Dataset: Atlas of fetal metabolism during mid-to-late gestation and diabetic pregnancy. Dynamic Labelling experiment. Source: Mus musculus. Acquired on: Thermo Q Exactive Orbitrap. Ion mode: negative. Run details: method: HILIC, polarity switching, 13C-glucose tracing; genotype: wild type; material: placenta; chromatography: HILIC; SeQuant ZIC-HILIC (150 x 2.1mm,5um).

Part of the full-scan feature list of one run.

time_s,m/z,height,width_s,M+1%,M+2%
367,582.3577,1.8e5,15,23,-
367,327.1578,1.8e5,18,-,-
367,383.2016,1.7e5,15,-,-
367,467.2221,1.6e5,12,-,-
367,210.0369,1.6e5,15,-,-
367,572.0768,1.5e5,18,-,-
367,144.9738,1.5e5,18,-,-
367,220.0812,1.5e5,15,-,-
367,217.0314,1.4e5,9,-,-
367,344.1308,1.4e5,15,-,-
367,584.3370,1.4e5,15,-,-
367,198.1095,1.4e5,18,-,-
367,137.0566,1.3e5,18,-,-
367,101.0194,1.3e5,12,-,-
367,705.4103,1.3e5,15,-,-
367,116.0337,1.2e5,18,-,-
367,701.4522,9.7e4,15,-,-
367,178.1070,7.7e4,12,-,-
367,580.3785,6.8e4,12,-,-
367,159.0282,6.1e4,9,-,-
367,169.0100,5.4e4,12,-,-
367,142.0493,4.8e4,35,-,-
367,505.2354,4.5e4,12,-,-
367,89.0412,4.4e4,163,-,-
367,256.0847,4.4e4,15,-,-
367,211.0207,4.4e4,12,-,-
367,437.0232,4.0e4,15,-,-
367,77.0244,3.5e4,12,-,-
367,101.0170,2.9e4,12,-,-
367,652.2878,2.8e4,12,-,-
370,310.0767,1.7e5,17,-,-
370,309.0931,1.4e5,9,-,-
370,100.0388,8.0e4,15,-,-
373,407.1448,1.8e5,11,-,-
373,444.2359,1.8e5,11,-,-
373,446.2155,1.6e5,11,-,-
373,204.0295,1.4e5,14,-,-
373,207.9880,1.4e5,17,-,-
373,383.0980,8.4e4,9,-,-
373,101.0255,7.8e4,21,-,-
373,435.1708,6.5e4,30,-,-
378,680.1557,1.5e5,12,-,-
378,254.0326,1.4e5,14,-,-
378,93.9708,1.4e5,11,-,-
378,555.1412,1.1e5,9,-,-
378,337.0892,8.0e4,11,-,-
381,121.9902,1.4e5,18,-,-
381,228.0627,1.1e5,15,-,-
381,189.0864,9.8e4,14,-,-
381,216.0499,6.6e4,27,-,-
384,228.9918,1.5e5,18,-,-
384,304.0320,1.5e5,12,-,-
384,543.0126,1.3e5,15,-,-
384,256.0485,1.1e5,18,-,-
384,310.9949,1.1e5,15,-,-
384,364.0907,4.7e4,29,-,-
387,137.0339,7.4e4,35,-,-
387,168.0412,6.9e4,10,-,-
387,179.0169,6.0e4,13,-,-
387,114.0288,5.2e4,13,-,-
387,89.0412,4.0e4,20,-,-
387,130.0857,3.7e4,104,-,-
391,321.0118,1.4e5,13,-,-
391,331.5534,1.4e5,13,-,-
391,278.9971,9.9e4,16,-,-
391,307.1133,9.6e4,13,-,-
391,97.0027,7.7e4,13,-,-
391,309.1080,7.5e4,16,-,-
391,110.0708,5.5e4,26,-,-
391,123.9005,5.4e4,35,-,-
391,365.0342,3.9e4,13,-,-
391,114.9347,3.5e4,212,-,-
394,189.0026,1.5e5,16,-,-
394,270.0641,1.4e5,10,-,-
394,396.1126,1.2e5,35,-,-
394,72.9916,1.1e5,13,-,-
394,194.9895,1.0e5,13,-,-
394,471.0681,1.0e5,20,-,-
394,493.0501,9.4e4,13,-,-
394,253.0551,7.9e4,23,-,-
394,234.9900,5.8e4,20,-,-
394,385.0605,5.7e4,13,-,-
394,284.2662,4.5e4,138,-,-
394,122.9741,3.2e4,35,-,-
394,161.0075,3.1e4,13,-,-
394,185.1529,2.8e4,32,-,-
394,185.0806,1.8e4,20,-,-
394,253.0850,1.6e4,26,-,-
398,371.0811,1.4e5,10,-,-
398,122.9659,1.2e5,35,-,-
398,253.0007,8.1e4,17,-,-
398,96.9675,6.2e4,13,-,-
398,116.9579,4.5e4,1003,-,-
398,188.9375,4.3e4,29,-,-
398,152.9788,4.1e4,53,-,-
398,78.9556,2.8e4,20,-,-
398,81.0443,2.2e4,13,-,-
398,170.1169,2.0e4,23,-,-
401,159.0282,1.8e5,16,-,-
401,153.0265,1.7e5,12,-,-
401,217.0315,1.6e5,10,-,-
401,376.0995,1.2e5,13,-,-
401,115.0384,1.1e5,41,-,-
401,787.1138,4.4e4,16,-,-
401,724.0733,4.3e4,12,-,-
401,423.0932,3.7e4,20,-,-
401,313.0012,3.0e4,25,-,-
401,216.0351,3.0e4,32,-,-
401,187.0600,2.6e4,29,-,-
401,187.0963,2.3e4,26,-,-
401,148.9510,1.9e4,23,-,-
401,124.0500,1.9e4,26,-,-
401,166.0598,1.8e4,19,-,-
404,319.0768,1.8e5,9,-,-
404,830.1501,1.8e5,9,-,-
404,335.0937,1.5e5,12,-,-
404,353.0578,1.4e5,26,-,-
404,169.0602,1.4e5,12,-,-
404,196.0270,1.3e5,9,-,-
404,808.1677,1.2e5,16,-,-
404,292.0573,1.1e5,9,-,-
404,139.0496,1.0e5,12,-,-
404,808.1150,9.8e4,26,-,-
404,73.5665,8.7e4,16,-,-
404,274.1761,8.6e4,19,-,-
404,213.0503,8.5e4,12,-,-
404,337.0873,8.4e4,9,-,-
404,150.0156,7.7e4,13,-,-
404,517.1746,7.1e4,19,-,-
404,111.0184,6.7e4,32,-,-
404,183.0162,6.7e4,16,-,-
404,73.6791,6.4e4,12,-,-
404,193.0338,5.7e4,23,-,-
404,254.6966,4.4e4,32,-,-
404,421.1554,4.3e4,28,-,-
404,195.0568,3.7e4,16,-,-
404,307.0655,3.1e4,16,-,-
407,146.0567,1.7e5,22,-,-
407,449.1058,1.6e5,13,-,-
407,101.0704,1.4e5,19,-,-
407,333.0576,1.3e5,19,-,-
407,149.0438,1.3e5,19,-,-
407,145.0539,1.3e5,13,-,-
407,119.0333,1.3e5,37,-,-
407,145.0650,1.2e5,13,-,-
407,217.0816,1.2e5,13,-,-
407,282.0372,1.1e5,13,-,-
407,107.0235,8.7e4,19,-,-
407,356.1481,7.5e4,19,-,-
407,363.0723,7.5e4,16,-,-
407,299.0230,7.4e4,25,-,-
407,145.0675,6.5e4,25,-,-
407,97.0392,4.9e4,37,-,-
407,408.0095,4.8e4,19,-,-
407,336.1665,4.3e4,19,-,-
407,158.0442,4.2e4,13,-,-
407,150.0655,4.0e4,26,-,-
407,189.0756,3.9e4,62,-,-
407,221.0652,3.6e4,16,-,-
407,173.0441,3.5e4,39,-,-
407,176.0548,3.4e4,16,-,-
407,127.9973,3.1e4,32,-,-
407,126.0544,2.5e4,23,-,-
407,163.0232,2.5e4,19,-,-
410,276.0622,1.7e5,12,-,-
410,288.0746,1.3e5,9,-,-
410,99.0436,1.1e5,16,-,-
410,148.0032,1.0e5,13,-,-
410,516.1174,7.5e4,12,-,-
410,145.0492,7.3e4,19,-,-
410,283.0286,4.7e4,28,-,-
410,275.0525,3.5e4,13,-,-
410,143.0446,2.8e4,37,-,-
410,127.0747,2.5e4,26,-,-
410,144.0439,2.4e4,29,-,-
413,328.0566,1.5e5,13,-,-
413,144.0650,1.4e5,16,-,-
413,152.0006,1.4e5,16,-,-
413,493.1263,1.2e5,13,-,-
413,170.0445,1.1e5,13,-,-
413,337.0760,8.9e4,12,-,-
413,515.1077,8.6e4,16,-,-
413,272.0876,7.6e4,16,-,-
413,315.0397,7.1e4,50,-,-
413,153.0152,2.4e4,31,-,-
413,201.0755,2.0e4,12,-,-
416,412.0294,1.8e5,16,-,-
416,146.0355,1.7e5,12,-,-
416,365.1332,1.2e5,28,-,-
416,277.0462,1.2e5,16,-,-
416,471.1026,1.1e5,16,-,-
416,293.0413,1.0e5,12,-,-
416,386.1284,9.3e4,16,-,-
416,139.0054,8.4e4,31,-,-
416,96.9678,6.7e4,19,-,-
416,298.0527,4.7e4,12,-,-
416,315.0226,4.1e4,19,-,-
416,198.9982,2.5e4,39,-,-
420,184.0001,1.5e5,12,-,-
420,243.0610,1.4e5,15,-,-
420,357.1318,1.3e5,12,-,-
420,382.1018,1.0e5,16,-,-
420,140.0701,9.8e4,40,-,-
420,809.1509,9.0e4,12,-,-
420,100.0389,8.5e4,15,-,-
420,171.0115,8.2e4,21,-,-
420,129.0307,7.5e4,12,-,-
420,378.0710,6.6e4,21,-,-
420,326.1078,6.4e4,18,-,-
420,335.0733,6.3e4,12,-,-
420,458.1496,6.3e4,12,-,-
420,396.0811,5.0e4,18,-,-
420,831.1341,4.5e4,12,-,-
420,269.2474,2.4e4,98,-,-
423,321.0775,1.3e5,12,-,-
423,185.0552,1.0e5,15,-,-
423,381.1084,8.0e4,21,-,-
423,375.1323,7.9e4,12,-,-
423,130.0210,7.5e4,37,-,-
423,204.0499,6.5e4,15,-,-
423,82.0283,5.8e4,43,-,-
423,339.0559,4.1e4,12,-,-
423,200.0550,3.7e4,31,-,-
423,203.0659,3.0e4,12,-,-
423,144.9655,2.8e4,18,-,-
423,236.9769,2.2e4,15,-,-
426,310.1243,1.8e5,15,-,-
426,302.0996,1.6e5,24,-,-
426,365.1136,1.5e5,18,-,-
426,304.1137,1.2e5,12,-,-
426,280.0192,1.1e5,12,-,-
426,207.0024,1.0e5,21,-,-
426,300.0842,9.8e4,18,-,-
426,143.0333,7.8e4,46,-,-
426,217.0282,7.0e4,28,-,-
426,644.2655,6.5e4,12,-,-
426,261.0629,6.4e4,12,-,-
426,448.1202,6.1e4,18,-,-
426,292.0711,5.9e4,15,-,-
426,254.9875,5.4e4,24,-,-
426,336.0587,4.9e4,18,-,-
426,436.1562,4.9e4,15,-,-
426,457.1663,4.7e4,28,-,-
426,224.0638,4.7e4,15,-,-
426,230.0182,4.3e4,24,-,-
426,95.0123,3.7e4,28,-,-
426,88.0355,2.9e4,12,-,-
426,152.0700,2.3e4,75,-,-
426,241.2160,2.1e4,175,-,-
429,219.0025,1.3e5,21,-,-
429,341.1481,1.3e5,18,-,-
429,218.0655,1.2e5,15,-,-
429,167.0098,1.2e5,21,-,-
429,919.2009,1.1e5,18,42,-
429,145.0966,1.0e5,27,-,-
429,340.0723,9.7e4,12,-,-
429,443.1372,8.3e4,24,-,-
429,469.0872,6.4e4,12,-,-
429,426.1087,6.3e4,12,-,-
429,423.1549,5.7e4,21,-,-
429,243.0973,5.5e4,15,-,-
429,513.1964,5.4e4,12,-,-
429,187.1073,5.1e4,21,-,-
429,212.0640,4.8e4,12,-,-
429,238.1071,4.5e4,111,-,-
429,322.0717,4.5e4,12,-,-
429,442.1226,4.3e4,15,-,-
429,160.9604,4.1e4,18,-,-
429,338.0720,4.0e4,18,-,-
429,301.9643,4.0e4,36,-,-
429,151.0150,3.7e4,28,-,-
429,126.0132,3.6e4,12,-,-
429,214.9689,3.6e4,21,-,-
429,89.0359,3.5e4,12,-,-
429,346.1256,3.4e4,12,-,-
429,366.1368,2.6e4,18,-,-
429,130.9969,2.5e4,44,-,-
429,199.0359,2.1e4,15,-,-
431,169.0061,1.8e5,18,-,-
431,581.1937,1.5e5,18,-,-
431,346.0734,1.2e5,18,-,-
431,132.0227,1.0e5,12,-,-
431,192.0351,7.9e4,18,-,-
431,190.9879,7.4e4,18,-,-
431,157.0601,4.6e4,21,-,-
431,141.0111,3.6e4,15,-,-
431,237.0795,3.3e4,43,-,-
435,195.0398,1.8e5,15,-,-
435,139.0497,1.5e5,15,-,-
435,213.0501,1.4e5,15,-,-
435,159.0282,1.4e5,15,-,-
435,132.0327,1.3e5,12,-,-
435,160.0056,8.7e4,15,-,-
435,125.0704,7.2e4,15,-,-
435,201.0501,6.9e4,12,-,-
435,203.0482,6.7e4,15,-,-
435,86.0232,6.5e4,71,-,-
435,229.0273,6.4e4,12,-,-
435,269.0202,5.7e4,12,-,-
435,132.0213,5.2e4,21,-,-
435,130.0395,3.8e4,31,-,-
435,92.0238,2.7e4,30,-,-
438,188.1025,1.7e5,24,-,-
438,142.0494,1.5e5,15,-,-
438,337.0764,1.3e5,12,-,-
438,150.9929,1.0e5,16,-,-
438,133.0257,9.8e4,15,-,-
438,182.0418,9.6e4,12,-,-
438,213.0154,9.5e4,27,-,-
438,309.0301,7.3e4,15,-,-
438,80.9636,7.2e4,24,-,-
438,169.9846,5.3e4,15,-,-
438,283.1031,4.3e4,37,-,-
438,74.9892,2.3e4,123,-,-
438,187.0961,1.8e4,936,-,-
441,152.0102,1.7e5,34,-,-
441,343.0893,1.7e5,12,-,-
441,264.1076,1.3e5,31,-,-
441,369.0660,1.3e5,19,-,-
441,323.0457,1.2e5,12,-,-
441,95.9602,1.2e5,34,-,-
441,410.0965,9.2e4,12,-,-
441,175.0362,8.6e4,12,-,-
441,397.1126,8.4e4,18,-,-
441,345.0268,7.9e4,15,-,-
441,231.0608,7.1e4,12,-,-
441,195.0048,6.3e4,12,-,-
441,202.1182,4.7e4,16,-,-
441,251.0771,3.3e4,18,-,-
444,359.0423,1.6e5,12,-,-
444,405.0634,1.3e5,12,-,-
444,131.0332,8.6e4,12,-,-
444,329.1102,7.7e4,12,-,-
444,184.0000,7.6e4,12,-,-
444,225.0977,5.7e4,30,-,-
444,146.0536,4.0e4,12,-,-
444,269.0878,3.5e4,18,-,-
444,428.0552,2.7e4,22,-,-
444,176.9341,2.6e4,33,-,-
444,239.0582,1.7e4,41,-,-
444,117.0541,1.5e4,31,-,-
447,316.0328,1.4e5,15,-,-
447,261.0716,1.1e5,12,-,-
447,140.0102,9.4e4,27,-,-
447,224.0219,8.9e4,12,-,-
447,423.0277,6.7e4,36,-,-
447,84.0439,5.6e4,15,-,-
447,146.0267,4.8e4,12,-,-
447,215.0450,3.6e4,69,-,-
447,234.0134,3.3e4,22,-,-
447,144.0286,2.1e4,35,-,-
447,199.0960,1.5e4,48,-,-
450,203.0658,1.6e5,22,-,-
450,144.0762,7.1e4,18,-,-
450,348.0211,5.8e4,27,-,-
450,211.9985,5.7e4,12,-,-
450,334.0059,3.2e4,15,-,-
450,201.0755,1.8e4,31,-,-
450,186.1120,1.5e4,71,-,-
453,229.0814,1.5e5,19,-,-
453,341.1071,9.7e4,55,-,-
453,294.0498,8.6e4,22,-,-
453,244.0318,6.9e4,35,-,-
453,266.0034,6.6e4,12,-,-
453,136.9605,5.3e4,31,-,-
453,306.0481,4.4e4,12,-,-
453,250.0919,4.0e4,25,-,-
453,158.0919,3.8e4,15,-,-
453,287.9853,3.6e4,25,-,-
453,96.9713,3.0e4,16,-,-
453,228.0628,2.2e4,22,-,-
453,148.0597,2.1e4,19,-,-
453,242.9427,2.0e4,22,-,-
453,349.1183,1.7e4,22,-,-
453,199.0597,1.7e4,31,-,-
453,221.1532,1.4e4,28,-,-
453,185.1168,1.3e4,19,-,-
453,162.0657,1.2e4,31,-,-
456,337.0766,1.8e5,13,-,-
456,134.0326,1.4e5,13,-,-
456,116.0701,1.1e5,25,-,-
456,118.9499,9.2e4,37,-,-
456,185.0552,7.7e4,35,-,-
456,299.9852,7.3e4,13,-,-
456,180.9504,6.4e4,31,-,-
456,245.0611,4.5e4,31,-,-
456,280.0343,4.0e4,28,-,-
456,273.9698,3.7e4,13,-,-
456,144.9739,3.4e4,34,-,-
456,679.2264,3.2e4,19,-,-
456,225.0627,2.3e4,37,-,-
456,141.0652,1.8e4,38,-,-
456,187.0598,1.6e4,25,-,-
456,175.0605,1.3e4,16,-,-
459,183.0395,1.5e5,13,-,-
459,259.9752,1.0e5,16,-,-
459,316.1134,8.1e4,28,-,-
459,195.0398,7.8e4,13,-,-
459,296.0849,4.9e4,13,-,-
459,299.9676,4.7e4,16,-,-
